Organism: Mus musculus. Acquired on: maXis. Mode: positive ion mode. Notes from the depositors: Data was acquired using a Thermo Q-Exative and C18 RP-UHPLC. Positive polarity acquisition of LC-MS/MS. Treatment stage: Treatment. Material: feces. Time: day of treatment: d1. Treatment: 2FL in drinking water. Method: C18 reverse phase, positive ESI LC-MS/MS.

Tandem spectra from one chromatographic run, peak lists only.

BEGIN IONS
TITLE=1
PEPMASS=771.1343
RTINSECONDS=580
99.076 1
117.084 1
177.103 1
433.248 2
447.241 2
451.224 1
461.265 1
476.261 1
483.274 2
534.314 2
541.314 1
692.756 2
693.412 2
717.098 1
722.099 2
722.439 1
722.758 3
771.133 100
END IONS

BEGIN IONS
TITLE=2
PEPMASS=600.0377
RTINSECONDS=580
115.070 1
117.083 2
313.177 2
347.181 2
361.199 1
371.218 1
380.225 2
389.229 4
409.245 2
419.234 2
429.258 2
447.271 3
453.269 1
467.288 1
477.278 2
505.308 4
593.353 2
600.035 100
END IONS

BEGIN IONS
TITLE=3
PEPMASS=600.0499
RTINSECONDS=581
99.078 1
117.088 1
175.124 1
255.149 1
303.165 1
361.208 2
371.226 1
389.240 3
395.238 1
405.231 1
419.250 2
447.278 3
453.282 1
477.285 1
561.350 1
563.359 2
593.369 1
600.050 100
END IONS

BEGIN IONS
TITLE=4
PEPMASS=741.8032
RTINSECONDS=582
108.082 2
117.087 1
133.079 2
391.219 2
410.242 1
461.273 2
504.305 2
511.320 2
678.422 2
692.776 2
693.103 3
693.443 3
693.774 2
695.083 2
697.417 1
739.106 3
739.447 3
741.803 100
END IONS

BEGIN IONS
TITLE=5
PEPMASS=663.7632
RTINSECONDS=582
115.072 1
117.089 2
175.127 1
177.111 1
331.199 1
374.221 1
375.225 1
389.242 1
402.235 1
432.257 1
447.279 1
461.784 1
490.295 1
493.290 1
505.325 1
609.365 1
621.401 2
663.763 100
END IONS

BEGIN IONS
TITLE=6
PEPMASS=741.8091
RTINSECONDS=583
117.088 2
177.108 1
350.207 1
389.220 1
396.233 2
403.241 1
477.291 1
490.295 1
511.327 1
521.316 1
623.379 1
692.783 1
693.112 3
693.443 2
693.778 1
694.770 1
739.464 1
741.810 100
END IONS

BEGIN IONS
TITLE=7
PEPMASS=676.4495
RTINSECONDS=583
117.087 36
305.149 34
367.219 33
380.236 31
389.241 40
396.231 31
447.283 38
454.275 56
483.797 29
505.328 32
563.363 41
653.393 47
672.756 40
673.094 100
673.426 89
673.692 34
673.760 63
674.435 28
END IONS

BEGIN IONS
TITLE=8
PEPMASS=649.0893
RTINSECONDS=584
108.083 1
115.074 1
117.087 3
157.119 1
175.130 2
233.172 2
342.209 1
373.229 1
375.223 1
389.241 2
409.256 1
447.284 2
448.287 1
468.288 1
493.288 1
507.307 1
607.389 1
649.088 100
END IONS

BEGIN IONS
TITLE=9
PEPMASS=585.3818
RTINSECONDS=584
115.073 1
117.090 1
175.129 1
313.192 3
344.702 1
376.229 1
380.236 2
389.242 4
433.269 2
438.271 2
447.282 3
491.312 1
505.325 3
563.362 4
564.367 1
583.868 2
585.380 100
END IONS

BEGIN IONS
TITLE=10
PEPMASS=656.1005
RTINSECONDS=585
117.087 87
319.165 50
345.199 59
389.243 100
402.251 53
403.241 67
409.256 69
432.258 92
432.760 71
447.282 97
461.277 99
461.784 67
491.308 51
505.324 67
519.322 69
653.413 75
653.904 54
654.082 54
END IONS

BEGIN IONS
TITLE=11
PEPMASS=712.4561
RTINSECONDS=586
117.088 1
133.083 2
197.110 1
391.215 1
405.237 1
435.250 1
446.270 1
468.291 1
505.316 1
663.424 2
663.761 3
664.099 3
695.440 1
709.438 2
709.767 1
710.213 1
710.440 1
712.457 100
END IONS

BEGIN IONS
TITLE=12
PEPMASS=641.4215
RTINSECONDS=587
175.129 58
313.189 84
381.225 88
389.241 96
391.220 76
405.235 56
410.246 91
438.269 69
438.779 58
439.771 69
447.280 100
449.264 58
468.292 66
497.309 60
497.807 61
505.327 62
526.322 56
563.364 58
END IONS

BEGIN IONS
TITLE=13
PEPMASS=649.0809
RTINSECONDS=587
115.071 1
117.087 2
133.082 1
333.175 1
351.210 1
352.201 1
389.237 2
391.214 1
410.246 1
439.262 1
447.277 2
467.288 1
468.282 1
505.318 1
563.358 2
621.400 2
623.375 1
649.081 100
END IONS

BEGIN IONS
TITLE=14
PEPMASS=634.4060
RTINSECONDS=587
87.044 1
117.089 1
175.127 2
389.237 3
417.247 1
446.272 1
447.277 2
463.269 1
504.307 1
505.319 1
521.308 1
563.354 2
579.354 1
621.398 1
631.386 1
631.638 3
631.887 2
634.405 100
END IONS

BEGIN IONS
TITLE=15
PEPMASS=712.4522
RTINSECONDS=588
115.072 1
117.088 1
133.081 1
175.125 1
177.107 1
374.212 1
447.273 1
461.266 1
468.280 1
491.299 1
526.323 1
541.328 1
663.411 1
664.088 1
709.439 1
710.207 1
710.455 1
712.452 100
END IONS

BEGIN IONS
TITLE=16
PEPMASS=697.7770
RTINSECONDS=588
108.081 1
115.070 1
117.089 2
388.231 1
395.232 1
417.253 2
431.267 1
463.266 2
593.355 1
648.743 1
649.078 2
649.413 2
649.743 1
678.090 2
678.925 1
681.414 2
695.424 2
697.778 100
END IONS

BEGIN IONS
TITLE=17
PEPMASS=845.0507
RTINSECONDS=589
117.085 1
331.196 1
389.235 1
447.278 2
505.315 2
563.355 1
621.394 1
679.438 2
680.431 1
737.473 1
790.157 3
790.494 3
790.823 2
791.166 1
791.503 1
841.880 1
843.540 5
845.051 100
END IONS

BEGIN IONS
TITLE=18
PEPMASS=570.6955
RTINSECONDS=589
108.080 1
117.086 2
184.885 1
313.184 1
351.210 1
371.224 2
389.233 4
400.745 1
409.243 2
438.266 2
447.276 3
448.287 1
496.813 1
505.315 2
525.319 2
563.353 2
564.358 1
570.696 100
END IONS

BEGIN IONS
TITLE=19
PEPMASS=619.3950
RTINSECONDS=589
157.116 2
303.163 1
313.184 1
351.209 1
375.221 2
380.234 2
389.233 3
393.954 1
405.230 1
438.276 1
447.277 4
475.981 1
477.285 2
505.312 1
539.987 4
557.994 1
563.357 2
619.392 100
END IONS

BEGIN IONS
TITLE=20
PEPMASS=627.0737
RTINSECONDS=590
117.088 38
191.119 30
380.231 41
388.226 40
389.237 77
405.230 46
409.248 42
417.247 30
431.264 29
438.272 47
446.265 57
446.769 27
447.274 100
463.270 30
467.287 27
505.311 50
518.323 36
621.397 28
END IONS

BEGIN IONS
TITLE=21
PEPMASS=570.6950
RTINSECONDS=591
117.087 2
177.105 2
313.183 2
342.204 1
371.231 2
380.231 2
389.236 5
437.264 2
438.267 2
447.278 4
496.311 2
503.304 2
505.317 3
506.319 3
525.332 2
525.840 2
563.349 3
570.695 100
END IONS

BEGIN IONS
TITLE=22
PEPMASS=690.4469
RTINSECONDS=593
117.087 85
173.092 73
313.188 64
363.186 77
389.236 84
396.224 70
425.243 93
425.749 62
447.275 100
454.767 72
483.286 77
505.317 62
512.305 83
541.324 68
653.383 63
668.090 73
668.429 67
688.425 63
END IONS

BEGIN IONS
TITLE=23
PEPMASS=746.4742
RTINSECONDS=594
117.090 2
177.108 1
233.168 2
345.196 1
395.240 2
417.245 3
446.277 2
454.263 1
461.271 1
468.280 1
535.320 1
570.348 2
668.417 2
697.442 2
697.779 5
698.110 3
698.432 2
746.474 100
END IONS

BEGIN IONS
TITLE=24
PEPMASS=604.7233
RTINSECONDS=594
115.072 1
117.088 2
157.118 2
175.127 2
233.168 1
331.196 1
373.224 2
380.233 1
389.240 2
429.271 1
431.269 2
433.265 2
438.268 1
447.275 3
491.299 2
505.316 4
563.362 2
604.722 100
END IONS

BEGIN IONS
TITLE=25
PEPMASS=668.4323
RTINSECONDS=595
108.082 1
117.087 1
175.127 1
177.106 1
313.189 1
381.224 1
389.240 1
391.222 1
410.246 1
447.283 1
449.259 1
468.282 1
505.321 2
563.361 1
564.360 1
635.152 1
665.427 1
668.432 100
END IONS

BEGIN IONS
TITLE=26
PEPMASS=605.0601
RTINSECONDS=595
157.101 1
175.131 1
313.188 2
351.213 1
375.223 1
389.237 3
429.273 1
434.270 1
438.275 1
447.284 3
460.284 1
489.310 1
491.312 1
496.313 1
505.319 2
563.359 2
599.745 1
605.060 100
END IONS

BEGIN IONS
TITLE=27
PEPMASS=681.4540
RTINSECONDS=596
117.088 30
313.188 24
374.219 35
377.205 30
389.239 33
403.234 30
432.260 33
438.772 27
447.281 42
490.297 25
505.321 45
621.400 24
667.406 27
677.762 68
678.094 100
678.435 62
678.764 33
679.432 25
END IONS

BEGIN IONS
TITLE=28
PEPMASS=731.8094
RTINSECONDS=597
99.079 1
117.088 1
133.083 2
157.119 1
158.088 1
177.108 1
352.211 1
361.213 1
410.750 1
497.307 1
637.405 1
668.085 1
682.776 2
683.115 2
683.448 2
683.775 1
725.449 1
731.809 100
END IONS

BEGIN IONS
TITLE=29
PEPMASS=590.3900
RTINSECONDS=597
115.073 1
175.131 1
233.168 1
255.154 1
273.167 2
313.193 2
331.206 1
380.233 2
389.245 4
409.259 2
429.282 1
447.286 3
467.302 1
503.306 1
505.325 2
525.333 1
563.364 4
590.388 100
END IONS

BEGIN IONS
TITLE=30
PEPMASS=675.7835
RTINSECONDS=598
117.089 49
175.131 27
319.164 40
331.202 36
389.246 31
403.240 29
410.250 27
432.258 31
435.245 27
447.281 41
461.281 36
490.799 28
563.370 28
609.369 31
653.426 67
653.757 100
654.096 37
658.100 28
END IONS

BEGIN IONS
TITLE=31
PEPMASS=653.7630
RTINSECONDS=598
99.082 1
115.072 1
117.088 1
351.220 1
380.237 1
388.239 1
389.245 2
405.237 1
409.263 1
446.277 1
447.286 2
475.299 1
489.309 1
504.316 2
505.327 2
563.366 1
621.407 1
653.763 100
END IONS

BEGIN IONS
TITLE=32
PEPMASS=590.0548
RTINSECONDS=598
87.043 1
157.117 1
255.157 1
313.191 1
331.204 2
380.242 1
389.245 3
409.261 1
438.281 2
447.285 3
467.298 1
496.320 1
505.325 2
506.330 1
554.364 1
563.367 2
588.129 1
590.055 100
END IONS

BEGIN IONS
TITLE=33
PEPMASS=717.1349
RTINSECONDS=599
117.088 1
133.083 1
347.196 1
381.227 1
388.234 1
395.249 1
403.236 1
405.244 1
453.282 2
463.283 2
475.294 1
482.303 1
651.419 1
668.097 1
668.436 2
668.769 3
709.462 1
717.135 100
END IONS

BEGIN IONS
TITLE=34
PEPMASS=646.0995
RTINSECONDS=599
117.090 52
133.082 37
175.128 39
233.169 38
347.196 56
380.238 75
389.247 53
395.245 41
405.239 61
417.257 66
417.758 43
433.267 37
438.280 52
446.273 73
447.282 100
475.297 53
504.310 53
504.817 38
END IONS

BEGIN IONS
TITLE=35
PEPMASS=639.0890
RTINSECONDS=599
108.084 3
117.089 2
137.101 1
175.130 2
313.191 1
331.200 2
380.238 1
389.242 3
419.251 2
424.262 2
447.286 4
448.289 2
505.325 3
521.323 1
563.368 1
604.404 1
621.408 2
639.086 100
END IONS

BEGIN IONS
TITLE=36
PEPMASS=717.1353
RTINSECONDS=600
115.073 1
175.128 1
366.222 1
375.226 1
433.272 1
446.275 1
447.289 1
453.281 1
463.282 1
491.309 1
505.326 1
549.354 1
563.370 1
607.395 1
668.437 1
668.771 1
679.448 1
717.135 100
END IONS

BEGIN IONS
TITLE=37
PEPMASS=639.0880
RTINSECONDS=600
108.085 1
115.072 1
117.089 2
137.105 1
186.124 1
313.188 1
331.201 1
361.213 2
389.246 2
395.248 1
419.251 2
447.283 2
482.308 1
535.336 1
593.372 1
621.411 2
635.653 1
639.088 100
END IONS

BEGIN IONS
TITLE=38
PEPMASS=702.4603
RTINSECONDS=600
108.083 2
115.074 2
117.089 2
133.082 2
388.239 2
419.253 2
424.262 1
446.273 1
464.282 2
482.307 1
491.314 2
637.411 1
651.417 1
653.422 2
653.762 3
654.096 4
654.435 1
702.460 100
END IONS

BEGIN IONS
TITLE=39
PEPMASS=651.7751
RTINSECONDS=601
117.088 100
175.131 48
331.202 66
347.198 56
371.237 48
388.235 55
389.244 90
417.257 54
446.276 59
447.284 94
463.280 47
475.299 46
504.315 46
505.324 81
563.364 77
621.408 89
648.419 65
649.417 59
END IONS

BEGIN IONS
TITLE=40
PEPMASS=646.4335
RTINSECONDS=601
175.129 46
313.192 46
347.198 48
351.219 38
371.235 51
380.238 64
388.236 53
388.738 34
389.245 100
405.236 69
417.257 46
446.275 38
446.779 38
447.286 50
475.298 44
496.322 48
563.367 46
591.370 34
END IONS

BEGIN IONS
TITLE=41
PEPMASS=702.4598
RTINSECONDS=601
117.088 1
133.085 1
157.120 1
175.129 2
402.248 1
405.236 2
419.257 1
447.287 1
460.806 1
490.303 1
505.328 2
563.364 1
577.367 1
653.413 1
653.760 2
654.096 2
654.427 1
702.460 100
END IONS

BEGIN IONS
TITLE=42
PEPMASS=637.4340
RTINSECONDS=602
117.090 75
175.130 46
361.212 54
389.245 100
419.256 52
431.268 50
447.286 88
453.287 49
477.295 52
482.301 47
496.320 47
505.327 51
535.333 51
563.364 56
621.408 88
634.901 62
635.153 80
635.403 81
END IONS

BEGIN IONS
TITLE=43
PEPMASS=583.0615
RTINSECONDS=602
117.091 85
175.127 62
331.203 41
342.210 33
351.216 64
351.717 33
380.241 53
380.742 41
389.244 80
409.258 74
429.274 39
438.280 72
438.782 33
447.286 100
448.290 37
467.300 60
467.803 48
505.327 71
END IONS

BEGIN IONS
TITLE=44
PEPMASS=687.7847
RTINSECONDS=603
99.080 1
117.090 2
157.101 1
175.131 1
197.109 1
347.195 1
375.231 1
389.241 1
447.282 2
460.290 2
477.300 1
493.285 1
535.332 1
638.747 1
639.081 2
639.418 2
639.755 2
687.783 100
END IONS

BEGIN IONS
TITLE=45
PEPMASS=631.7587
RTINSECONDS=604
117.088 65
175.130 82
313.195 77
331.203 61
361.208 64
389.247 72
395.240 59
400.253 52
409.256 68
419.250 61
424.263 85
433.268 57
438.280 90
447.285 57
453.782 66
467.293 62
482.303 100
505.326 62
END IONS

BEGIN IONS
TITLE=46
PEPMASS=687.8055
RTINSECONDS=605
108.089 1
133.088 1
157.121 1
313.202 1
389.255 1
402.262 1
424.276 1
439.280 1
447.299 2
449.281 1
460.303 1
467.313 1
497.326 1
505.340 1
563.384 1
621.424 1
681.448 1
687.806 100
END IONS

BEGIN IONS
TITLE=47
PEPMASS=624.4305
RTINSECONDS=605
117.094 2
313.204 1
375.239 1
380.249 1
389.256 2
431.286 1
433.280 1
447.297 2
460.307 2
478.002 1
491.326 2
505.338 2
540.015 2
549.365 1
563.386 1
621.427 2
622.038 13
624.430 100
END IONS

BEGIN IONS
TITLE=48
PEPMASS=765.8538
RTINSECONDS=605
99.082 2
133.088 3
374.236 2
388.247 2
425.268 1
431.273 1
435.264 1
439.280 2
519.342 1
541.356 2
541.850 2
716.821 3
717.157 4
717.486 5
717.824 2
725.474 2
753.506 2
765.855 100
END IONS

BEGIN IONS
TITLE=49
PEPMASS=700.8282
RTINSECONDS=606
380.248 35
389.255 45
409.269 36
432.272 40
435.267 34
438.291 41
447.298 38
461.298 36
505.343 52
519.338 39
548.364 35
563.382 43
667.433 35
679.466 39
697.140 65
697.470 100
697.807 89
698.144 31
END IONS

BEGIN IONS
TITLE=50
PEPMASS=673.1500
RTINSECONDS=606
99.085 1
108.092 1
117.097 2
175.141 1
359.246 1
388.256 1
389.267 1
438.303 1
445.299 1
447.312 1
467.332 1
491.334 1
504.350 1
505.355 1
563.404 1
624.774 1
671.466 3
673.150 100
END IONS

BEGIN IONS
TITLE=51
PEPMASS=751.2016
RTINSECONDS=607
157.130 1
172.116 1
403.263 2
417.277 2
439.294 1
475.327 2
490.329 1
497.343 1
505.344 1
593.404 1
687.491 1
697.152 1
702.165 4
702.504 4
702.836 5
703.174 2
703.506 2
751.202 100
END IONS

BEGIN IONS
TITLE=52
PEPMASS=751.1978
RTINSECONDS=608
175.140 1
424.291 1
454.303 1
476.316 1
477.316 1
483.323 1
504.336 2
505.351 1
519.856 2
535.361 1
563.387 2
697.146 1
702.158 2
702.498 3
702.836 4
703.169 1
709.493 1
751.198 100
END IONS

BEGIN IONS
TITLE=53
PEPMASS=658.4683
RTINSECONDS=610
87.049 1
99.086 1
380.262 1
389.266 3
395.263 1
419.274 1
424.289 1
438.302 1
447.311 2
453.309 1
463.302 1
467.318 1
505.350 2
511.349 1
563.395 1
621.443 2
656.443 1
658.468 100
END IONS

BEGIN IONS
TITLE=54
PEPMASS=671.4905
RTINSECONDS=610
233.181 42
313.211 40
347.214 53
389.263 63
405.259 53
409.278 56
417.279 62
446.301 76
447.307 100
467.321 42
475.319 56
475.822 47
496.344 49
505.352 69
533.370 40
563.392 56
621.442 63
637.432 41
END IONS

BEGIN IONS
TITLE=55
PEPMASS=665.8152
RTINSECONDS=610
117.096 46
133.092 52
359.234 44
380.258 46
388.259 100
389.263 63
405.259 53
417.275 90
438.304 60
446.299 55
446.800 46
447.305 61
467.326 53
475.321 66
504.341 91
505.353 49
525.368 47
563.391 43
END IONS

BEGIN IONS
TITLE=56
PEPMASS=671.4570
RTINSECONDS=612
117.090 99
175.130 48
313.197 50
380.237 50
388.236 58
389.244 89
405.238 73
417.257 72
438.280 74
446.280 92
447.285 84
475.296 69
504.321 50
505.324 100
521.321 49
563.367 85
621.407 58
668.422 61
END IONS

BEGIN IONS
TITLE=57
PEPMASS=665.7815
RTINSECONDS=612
115.074 49
117.088 72
347.198 81
380.236 57
388.233 77
388.741 52
389.244 74
405.238 55
409.259 67
417.260 91
429.273 52
446.277 55
447.286 97
463.281 67
475.297 100
504.322 66
505.324 86
663.764 52
END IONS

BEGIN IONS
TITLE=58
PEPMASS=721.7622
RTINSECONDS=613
117.081 1
175.117 1
233.154 1
388.211 2
389.219 1
424.237 1
439.243 1
477.267 1
497.275 1
504.286 1
505.289 1
621.366 1
658.056 1
672.733 1
673.065 1
673.398 3
719.411 1
721.763 100
END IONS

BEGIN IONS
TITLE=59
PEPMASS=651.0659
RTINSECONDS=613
117.082 59
351.199 56
361.191 86
389.219 74
395.220 73
402.221 59
409.234 96
419.231 82
424.237 71
438.251 80
447.255 100
453.259 88
453.759 88
467.271 56
482.276 60
496.290 57
505.293 54
649.372 60
END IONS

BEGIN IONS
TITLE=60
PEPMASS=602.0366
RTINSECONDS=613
117.082 44
233.155 34
313.176 50
322.180 35
351.199 46
371.211 48
380.214 40
380.720 30
389.221 100
409.232 100
409.736 43
438.251 63
447.257 72
448.257 33
467.270 41
496.288 46
505.292 42
563.326 31
END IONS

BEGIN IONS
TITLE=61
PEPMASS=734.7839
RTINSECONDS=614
117.081 34
313.173 51
338.172 36
363.165 30
367.188 33
389.220 56
438.248 35
447.259 46
454.248 35
491.287 39
505.294 48
512.287 35
541.302 38
687.406 32
687.740 43
731.092 100
731.427 63
731.762 54
END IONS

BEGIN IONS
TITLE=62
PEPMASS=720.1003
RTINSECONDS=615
87.036 52
175.118 53
380.209 59
389.215 58
432.235 55
447.252 62
461.248 61
461.750 52
505.288 73
519.282 54
563.321 86
577.314 62
621.357 52
672.720 90
679.396 65
716.406 76
716.747 84
717.080 100
END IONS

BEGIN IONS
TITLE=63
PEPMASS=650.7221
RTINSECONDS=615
87.037 56
117.081 96
380.212 82
389.217 65
395.215 75
409.227 62
409.727 66
419.223 88
424.234 79
438.248 66
447.251 67
453.252 94
453.757 63
467.262 58
477.259 50
482.268 100
489.268 53
505.291 49
END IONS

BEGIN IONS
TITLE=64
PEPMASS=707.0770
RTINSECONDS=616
117.080 1
389.216 1
395.212 1
409.227 1
438.244 1
439.736 1
446.241 1
447.251 1
468.256 1
475.254 1
496.280 1
505.287 1
535.294 1
658.044 1
658.378 1
658.720 2
659.053 1
707.077 100
END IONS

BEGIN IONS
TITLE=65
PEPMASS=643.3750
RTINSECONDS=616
117.081 1
331.176 1
389.212 2
402.222 1
409.228 1
431.237 1
433.234 1
438.245 1
447.248 2
460.255 1
460.758 1
489.272 1
496.280 1
563.317 2
607.344 2
621.364 2
641.852 1
643.375 100
END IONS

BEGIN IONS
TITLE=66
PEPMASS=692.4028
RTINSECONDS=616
99.073 2
117.081 2
233.155 1
389.208 2
438.245 1
446.239 1
447.253 2
463.245 2
482.765 1
505.286 1
562.311 1
563.322 1
621.360 1
643.701 3
644.040 3
672.718 1
675.119 1
692.403 100
END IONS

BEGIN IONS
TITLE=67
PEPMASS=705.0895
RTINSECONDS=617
186.107 38
389.215 48
410.217 38
431.237 35
439.234 40
447.251 61
467.261 39
468.755 38
497.271 35
505.284 80
658.045 75
658.382 100
658.720 42
679.392 42
701.732 50
702.063 91
702.411 65
702.732 35
END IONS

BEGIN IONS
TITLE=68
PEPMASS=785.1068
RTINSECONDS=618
99.073 2
410.216 3
476.241 2
483.259 3
692.394 3
706.735 4
707.067 3
707.399 3
707.738 2
721.743 2
722.066 2
722.422 2
731.082 2
736.078 2
736.413 5
736.739 3
737.416 2
785.108 100
END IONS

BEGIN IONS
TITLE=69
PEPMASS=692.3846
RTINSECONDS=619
117.076 1
175.113 1
389.205 1
402.206 1
405.197 1
409.215 1
438.232 1
446.228 1
447.241 1
463.232 1
505.271 2
562.299 1
563.311 1
621.346 1
643.692 1
644.359 1
679.378 1
692.385 100
END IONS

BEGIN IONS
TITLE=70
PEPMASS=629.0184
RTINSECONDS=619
117.077 1
175.110 1
313.158 1
331.169 1
371.192 1
380.200 2
389.203 2
390.209 1
409.217 2
438.232 2
447.238 3
467.251 2
496.269 3
505.274 2
563.308 2
621.343 2
627.334 1
629.018 100
END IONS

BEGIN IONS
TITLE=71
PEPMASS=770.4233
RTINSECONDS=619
133.069 2
374.177 2
431.215 1
432.214 2
453.240 2
454.226 2
468.238 2
497.267 1
504.261 2
692.714 2
706.726 3
716.393 2
721.393 1
721.729 4
722.055 2
722.402 3
722.747 2
770.425 100
END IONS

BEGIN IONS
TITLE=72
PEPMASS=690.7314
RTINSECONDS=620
117.078 74
371.195 42
388.193 43
389.203 51
417.212 47
447.241 78
463.230 56
467.253 44
475.249 71
504.268 78
505.270 56
563.307 43
621.343 51
637.338 43
643.358 96
643.691 100
644.026 76
688.040 46
END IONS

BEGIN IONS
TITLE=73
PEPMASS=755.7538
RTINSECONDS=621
133.069 1
157.104 1
177.091 1
388.199 1
454.229 1
475.754 1
483.254 1
490.255 1
519.266 2
692.053 2
692.396 1
706.727 3
707.064 4
707.393 3
707.727 2
708.070 2
753.399 1
755.753 100
END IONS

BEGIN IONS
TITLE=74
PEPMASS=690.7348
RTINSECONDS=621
117.077 56
389.205 84
405.197 57
417.217 69
447.239 100
463.234 56
467.254 59
475.249 61
496.272 56
504.268 61
505.276 63
562.303 56
563.312 56
621.345 65
643.361 57
643.696 87
644.030 67
679.381 64
END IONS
